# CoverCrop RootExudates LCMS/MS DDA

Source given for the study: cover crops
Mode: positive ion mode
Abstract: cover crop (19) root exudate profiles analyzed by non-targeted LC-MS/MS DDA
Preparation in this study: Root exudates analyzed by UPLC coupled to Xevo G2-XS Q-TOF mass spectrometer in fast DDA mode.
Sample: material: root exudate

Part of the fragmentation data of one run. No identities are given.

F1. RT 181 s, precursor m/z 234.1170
106.069:482 116.073:329 120.081:1512 121.091:1301 134.100:934 135.110:456 145.059:684 145.089:656 146.099:981 147.108:300
150.092:483 152.069:890 152.078:1820 158.095:1236 158.108:446 159.103:5336 159.112:1883 160.104:1027 160.115:2829 164.107:287
172.104:361 172.114:536 173.119:1338 188.108:345 188.144:9999 189.140:450 189.148:991 216.139:1289

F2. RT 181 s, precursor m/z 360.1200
86.093:1224 86.099:2197 102.058:1045 119.092:986 131.088:891 133.099:915 137.061:7631 138.063:1188 141.075:1651 147.123:1105
159.123:938 167.073:1473 175.110:1307 177.090:2423 179.066:1191 179.075:1723 183.125:1306 187.092:1081 221.117:9999 221.127:4045
222.124:1091 231.111:986 237.116:1009 239.137:903 314.132:1882 314.143:1693 315.154:1135 316.145:1033

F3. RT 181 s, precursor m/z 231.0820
84.047:1670 85.054:2345 91.055:1632 115.061:1764 116.060:1876 118.065:8442 119.072:2026 121.086:5693 121.093:5205 130.065:8739
131.073:3562 143.077:4309 144.045:4314 144.081:3105 145.072:1835 145.097:2439 146.062:3693 146.096:3227 154.069:2607 157.081:1797
158.087:2191 158.099:9999 162.134:1932 168.082:5434 171.108:4689 174.093:8969 186.123:3134 216.100:1894

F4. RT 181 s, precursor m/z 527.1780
91.062:458 116.069:466 158.097:606 162.040:7904 163.041:857 163.053:533 175.120:9999 176.132:532 187.034:628 187.043:895
191.075:1247 198.097:436 219.068:1495 237.083:495 260.025:466 310.133:553 335.111:443 353.087:1338 354.093:458 393.180:495
394.158:487 398.149:443 411.191:1205 424.214:466 440.184:466 484.235:480 509.294:702 510.252:528

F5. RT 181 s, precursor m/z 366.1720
70.066:1498 72.087:759 86.095:654 103.056:1157 110.070:1328 120.084:9999 131.081:643 136.075:677 144.084:1426 156.071:841
157.136:928 158.150:596 162.020:620 165.054:1434 165.109:643 173.057:650 179.077:631 182.090:900 183.086:677 196.094:643
203.049:3073 238.151:900 306.207:608 313.205:584 320.191:1959 320.207:1104 321.114:701 349.172:713

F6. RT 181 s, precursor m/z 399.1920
70.029:1623 70.067:2610 98.098:1640 104.107:3913 116.072:1681 129.105:1776 129.121:1826 130.050:1913 147.112:1853 160.082:1739
180.102:2724 181.100:5170 184.074:9999 199.110:1767 221.086:2666 227.095:2012 227.106:5449 246.175:2729 257.154:2203 267.060:2087
272.094:1710 286.155:3647 322.117:2724 324.111:1739 333.142:1942 337.231:2012 363.175:1999 367.098:1681

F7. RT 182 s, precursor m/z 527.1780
101.018:743 110.069:577 130.098:782 162.039:9999 163.048:1316 175.121:2893 187.041:1365 191.074:1197 204.043:528 212.076:880
235.131:1114 241.098:577 245.142:674 245.190:733 261.099:704 286.180:723 327.170:616 342.135:538 347.225:782 353.091:713
354.100:616 366.183:606 393.183:606 397.240:713 468.183:539 484.220:547 484.251:528 510.225:694

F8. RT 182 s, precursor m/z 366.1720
70.069:1743 84.043:1307 86.094:2397 86.101:1716 113.066:1689 116.025:1534 120.081:9999 120.088:5746 121.085:1689 130.048:1280
130.057:1830 136.065:1254 141.100:2369 144.011:1579 166.085:2261 171.129:1334 177.086:1389 182.079:2656 199.110:1471 202.020:2207
203.049:3508 207.114:1280 224.086:1579 236.136:1634 256.130:1579 284.139:1334 308.169:1471 320.201:4087

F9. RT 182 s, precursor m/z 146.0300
75.022:175 77.039:1451 79.055:165 90.044:144 91.053:898 91.061:215 94.071:140 101.039:1788 102.035:330 103.041:136
106.067:484 106.073:218 107.081:147 117.056:662 118.058:162 118.065:222 119.069:136 119.083:154 128.050:9999 129.050:381
130.061:178 130.070:432 131.059:177 131.069:528 131.078:505 132.065:539 133.079:176 144.131:136

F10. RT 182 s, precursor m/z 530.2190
116.078:609 140.069:754 145.059:702 165.034:665 169.134:698 175.031:765 175.043:891 175.118:875 207.064:9999 207.080:2157
217.118:676 242.133:643 245.090:1376 248.100:798 257.135:687 271.123:720 316.100:1208 331.132:665 341.112:1163 397.200:659
423.174:742 424.137:718 465.250:643 486.208:1451 490.725:898 512.157:765 512.242:6591 513.238:1684

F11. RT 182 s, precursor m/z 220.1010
92.048:843 92.057:1283 94.035:566 94.068:566 105.071:981 108.082:528 115.054:755 117.034:771 117.041:900 118.077:516
120.046:1044 129.074:554 132.079:1069 134.097:1283 135.102:918 138.055:9999 139.056:916 144.078:566 145.032:1099 146.097:849
147.113:805 159.065:528 161.069:780 176.131:666 177.055:664 178.121:755 188.117:855 189.108:755

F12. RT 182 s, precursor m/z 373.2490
84.082:4941 86.096:1368 86.102:901 104.108:617 114.111:668 129.104:9999 130.046:599 130.051:965 130.102:552 135.011:546
143.122:992 155.102:777 166.130:583 181.053:583 187.079:1214 197.161:1250 197.173:2148 199.181:1026 208.069:598 224.181:886
245.191:631 270.181:995 270.198:1394 270.221:692 271.197:643 301.127:716 313.062:619 314.117:704
